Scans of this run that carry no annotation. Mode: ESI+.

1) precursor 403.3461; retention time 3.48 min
71.057 3
95.089 3
101.061 2
116.968 3
119.070 3
157.005 3
195.036 4
195.075 2
209.079 3
260.950 3
282.983 2
321.217 6
325.034 3
385.334 100
403.351 36

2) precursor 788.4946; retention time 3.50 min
59.063 4
184.072 48
728.301 4
770.521 2
786.020 4
788.497 100

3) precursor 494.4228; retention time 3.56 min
85.028 10
151.115 4
195.037 14
195.052 8
217.104 4
391.045 3
391.343 9
413.096 12
453.186 48
477.296 3
477.384 13
494.416 100

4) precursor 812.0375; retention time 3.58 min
441.988 14
515.909 8
531.892 2
533.919 3
575.962 3
616.062 3
618.007 100
812.035 31

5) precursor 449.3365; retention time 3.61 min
59.062 25
116.970 71
170.911 19
195.039 59
197.044 16
238.946 18
244.828 14
255.004 82
255.142 9
310.982 41
328.904 37
346.935 33
372.977 6
388.970 17
408.276 24
413.028 6
431.020 100
449.338 19

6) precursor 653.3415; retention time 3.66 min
273.038 7
329.097 13
329.109 11
353.000 14
367.186 3
369.181 23
385.159 6
409.065 27
447.165 8
485.088 7
485.113 11
541.156 73
541.201 3
597.220 100

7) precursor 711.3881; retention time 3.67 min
59.063 41
59.075 19
711.378 31
711.396 100

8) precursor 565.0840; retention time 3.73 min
116.969 5
195.035 27
268.948 4
295.002 5
310.995 4
329.009 12
371.053 100
565.080 6

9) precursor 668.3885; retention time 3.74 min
353.182 4
651.354 100
651.377 21
651.407 10

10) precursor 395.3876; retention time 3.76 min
69.072 4
85.100 2
98.941 5
125.133 6
140.987 30
195.040 17
201.043 100
201.124 3
201.161 5
219.054 3
232.978 23
232.998 5
294.005 3
294.024 9
377.375 6

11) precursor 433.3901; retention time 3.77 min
116.966 18
116.976 12
195.033 100
196.040 23
197.044 38
217.015 5
237.086 5
238.995 26

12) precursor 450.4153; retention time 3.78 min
59.059 5
89.059 3
89.067 16
127.086 4
195.036 20
256.185 6
347.307 83
433.394 100
450.416 33

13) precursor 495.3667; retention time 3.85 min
59.066 17
195.035 21
232.988 17
259.065 47
278.847 12
301.079 19
319.138 13
323.345 33
332.970 27
374.944 64
374.992 21
379.354 65
391.022 44
435.000 23
435.167 100
467.370 24
477.353 56
495.365 98

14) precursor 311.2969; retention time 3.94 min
83.087 14
95.089 8
116.966 6
123.122 8
127.087 9
146.874 27
148.889 18
223.976 24
232.983 64
239.232 10
250.989 29
251.016 9
268.943 6
269.124 8
269.160 6
293.005 47
293.179 6
311.293 100

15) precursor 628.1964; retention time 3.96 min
73.050 4
207.032 7
223.064 30
267.001 27
281.049 30
297.084 14
341.020 29
355.072 87
355.095 3
369.939 4
371.103 97
429.091 8
445.117 29
568.159 3
593.160 10
611.166 10
628.198 100

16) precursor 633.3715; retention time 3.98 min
116.966 7
195.035 100
615.133 10
633.371 21

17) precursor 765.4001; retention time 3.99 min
322.113 3
353.183 3
378.187 8
486.148 6
542.205 27
571.180 2
748.379 100
765.396 23

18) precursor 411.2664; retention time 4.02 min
125.134 4
175.016 43
217.017 100
231.079 31
355.201 43
411.265 55

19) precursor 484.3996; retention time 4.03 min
175.014 12
231.078 13
355.201 34
411.265 100
411.300 4
467.327 12

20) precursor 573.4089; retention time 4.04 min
59.062 4
59.065 10
195.034 100

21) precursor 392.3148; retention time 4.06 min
57.075 3
71.088 3
113.135 2
122.031 3
149.023 100
150.027 49
167.034 11
168.037 6
262.155 2
279.159 3
280.164 5

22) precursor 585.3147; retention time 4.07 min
116.968 10
195.035 100
585.311 19

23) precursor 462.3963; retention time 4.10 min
135.080 5
138.096 3
151.078 3
165.088 7
188.083 6
189.109 8
203.109 10
399.360 5
401.363 7
403.372 7
415.363 5
426.379 10
427.353 12
444.382 85
444.410 4
445.123 15
445.366 17
462.401 100

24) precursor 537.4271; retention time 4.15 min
59.065 17
59.076 5
195.036 10
195.046 3
238.992 1
537.427 100

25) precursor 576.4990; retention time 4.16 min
95.087 3
109.102 4
121.103 4
123.117 4
137.132 3
187.153 5
223.172 5
279.232 86
305.250 4
411.322 3
447.350 8
523.441 4
523.470 4
541.463 16
541.481 6
558.451 4
559.470 100
576.495 77

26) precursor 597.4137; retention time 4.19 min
317.173 5
403.201 3
433.015 3
451.189 7
537.238 8
597.414 100

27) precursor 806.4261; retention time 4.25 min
59.063 4
184.075 5
612.186 5
721.424 3
806.426 100

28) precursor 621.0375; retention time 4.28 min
146.874 8
232.983 8
324.904 21
427.012 100
445.013 4
445.029 11
454.885 6
603.030 36
621.039 77

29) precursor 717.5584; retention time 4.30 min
184.072 48
195.033 3
699.545 6
717.555 100

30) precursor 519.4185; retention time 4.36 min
116.966 5
177.053 23
195.039 56
235.135 7
253.086 14
325.199 31
347.288 16
415.018 35
459.062 9
459.284 46
483.350 19
501.348 100

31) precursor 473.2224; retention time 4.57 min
147.020 13
147.117 4
165.031 5
210.991 3
229.002 5
305.034 5
361.096 10
417.159 100
473.221 41

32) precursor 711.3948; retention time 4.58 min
59.067 6
184.075 6
402.129 2
427.016 10
613.104 9
614.124 5
641.124 12
642.141 14
654.135 5
655.127 26
655.166 19
711.396 100

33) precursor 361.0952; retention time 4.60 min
117.007 5
159.082 3
279.114 43
361.096 100

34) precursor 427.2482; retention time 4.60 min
164.989 15
427.253 100

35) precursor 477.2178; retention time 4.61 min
145.098 4
147.016 7
159.079 5
211.049 7
213.161 5
215.144 13
223.053 17
253.220 4
271.206 21
277.139 6
279.112 55
281.143 5
297.125 4
305.032 16
305.044 5
335.178 70
361.097 64
417.159 100

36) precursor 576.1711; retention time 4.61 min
299.021 8
299.044 6
315.029 4
315.064 4
353.239 5
463.044 45
479.076 85
520.108 100
520.128 8
576.169 60

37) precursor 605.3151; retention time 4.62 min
217.019 40
217.127 3
225.066 4
399.157 5
411.044 39
411.088 8
457.019 1
465.030 4
481.074 7
502.963 3
549.116 14
587.053 20
603.404 5
605.318 100

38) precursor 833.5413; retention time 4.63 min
184.077 63
195.040 12
213.132 8
219.174 75
417.163 77
592.272 70
621.342 14
770.517 96
833.532 100

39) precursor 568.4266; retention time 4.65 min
119.087 13
133.063 14
135.115 7
145.103 22
213.181 18
223.054 14
224.065 32
338.263 11
455.126 13
476.367 32
512.191 87
566.700 22
568.419 100

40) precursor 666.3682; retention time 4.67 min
271.207 2
279.115 2
433.154 4
453.122 3
509.183 11
565.249 8
621.310 100
666.368 99

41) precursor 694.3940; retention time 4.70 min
74.097 15
224.057 12
225.056 11
279.117 15
280.119 13
433.171 14
453.127 14
454.129 26
455.132 48
509.188 51
510.188 56
511.194 34
565.251 26
566.256 11
579.546 65
621.306 100
622.322 27
694.396 71

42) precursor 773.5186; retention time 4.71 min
153.061 12
153.099 32
153.136 10
184.071 77
185.072 17
191.142 3
219.173 100
453.129 16
509.186 47
526.087 6
621.324 25
622.309 25
713.210 13
755.527 7
773.517 60

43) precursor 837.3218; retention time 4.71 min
217.018 25
643.293 100
837.325 89

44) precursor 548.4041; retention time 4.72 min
376.395 40
376.417 4
394.404 22
474.373 7
530.388 13
548.404 100

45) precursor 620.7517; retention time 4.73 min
184.072 5
213.161 3
215.145 4
223.052 13
241.194 2
271.207 16
279.114 22
297.127 4
335.177 26
397.054 12
433.151 9
453.122 26
509.185 100
565.251 91

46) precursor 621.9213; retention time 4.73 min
205.041 4
215.144 7
223.052 30
241.061 4
241.196 3
244.997 4
271.206 14
279.114 24
297.124 4
335.178 22
377.089 3
397.060 9
433.154 15
453.123 36
509.186 100
510.193 6
565.249 64
566.254 7

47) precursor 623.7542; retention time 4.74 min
223.051 22
224.055 14
271.204 7
272.209 8
279.115 11
280.118 15
281.120 9
335.176 6
336.180 10
337.184 10
434.159 8
435.160 7
454.124 18
455.128 26
510.187 44
511.192 100
566.248 17
567.253 71

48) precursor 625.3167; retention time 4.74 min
223.054 12
226.054 3
237.088 3
279.114 7
335.175 6
335.193 5
453.128 10
456.127 5
509.183 26
509.221 3
511.186 5
512.191 13
512.220 4
513.197 21
565.250 72
568.254 11
569.259 11
625.323 100

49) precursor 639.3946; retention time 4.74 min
223.052 5
224.055 3
271.206 3
272.209 4
279.115 5
280.118 4
335.177 5
336.181 6
453.123 6
454.127 9
509.186 14
510.190 34
565.247 5
566.252 31
620.340 2
621.311 4
622.314 100

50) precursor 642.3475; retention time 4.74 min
223.054 16
224.055 16
279.119 18
280.120 19
335.182 12
336.178 20
398.060 23
453.119 32
454.127 51
509.185 42
509.219 13
510.188 85
513.197 17
566.251 26
622.311 44
624.316 14
625.320 100
642.345 12

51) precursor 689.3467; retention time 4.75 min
69.047 17
184.077 1
621.312 7
628.343 2
629.317 6
629.357 6
689.346 100

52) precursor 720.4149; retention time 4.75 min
83.085 1
100.114 11
184.073 11
185.075 2
367.120 1
472.100 1
621.316 13
621.350 3
660.257 3
660.276 1
690.424 2
702.553 2
718.094 4
720.416 100

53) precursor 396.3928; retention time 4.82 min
55.058 2
57.075 9
59.063 7
71.088 4
101.063 7
113.136 15
119.069 14
149.023 100
201.041 4
202.047 9
249.074 16
261.150 17
295.200 32
378.014 7
379.212 41

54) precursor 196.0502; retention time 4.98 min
71.942 3
88.936 14
89.938 2
92.934 5
113.953 11
114.951 3
115.956 4
116.968 94
117.971 100
134.978 8
135.985 8
141.958 3
153.990 3
154.977 11

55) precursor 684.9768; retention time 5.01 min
116.968 3
184.073 89
195.034 37
393.043 13
452.974 10
472.931 14
490.949 100
631.004 12
643.292 16
648.995 4

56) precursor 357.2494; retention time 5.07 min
86.107 2
95.085 2
104.109 2
104.129 2
118.920 7
135.936 3
162.949 37
180.957 5
184.078 5
222.020 13
236.240 17
239.145 3
264.265 7
339.244 5
342.244 4
348.245 46
355.137 4
357.249 100

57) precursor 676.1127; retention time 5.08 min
86.098 3
125.000 6
184.073 100
657.532 3
673.401 3

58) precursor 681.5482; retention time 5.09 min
184.074 1
223.049 1
279.114 2
331.126 1
433.153 2
453.117 2
468.475 3
474.470 3
492.496 1
498.485 20
509.182 6
565.248 5
583.253 1
621.313 23
622.479 38
639.323 3
681.553 100

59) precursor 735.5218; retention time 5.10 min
184.073 12
444.214 6
459.767 5
503.289 3
514.459 9
552.471 4
617.178 5
638.453 29
675.970 7
676.453 4
676.495 3
676.547 10
677.548 30
697.522 45
705.507 34
714.439 5
733.219 4
735.527 100

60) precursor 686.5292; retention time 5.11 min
125.096 1
184.076 4
236.248 1
411.272 5
413.246 12
467.407 3
492.489 7
514.452 5
638.471 8
656.983 6
675.539 26
686.530 100

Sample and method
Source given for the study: Homo sapiens/Rattus norvegicus
Study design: Plasma from obese breast cancer survivors in a clinical weight loss study (low carbohydrate or low fat diet) was profiled by LC-MS, alongside rat plasma and mammary fat pad tissue from a parallel weight loss model.
Run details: method: QTOF positive mode
Project: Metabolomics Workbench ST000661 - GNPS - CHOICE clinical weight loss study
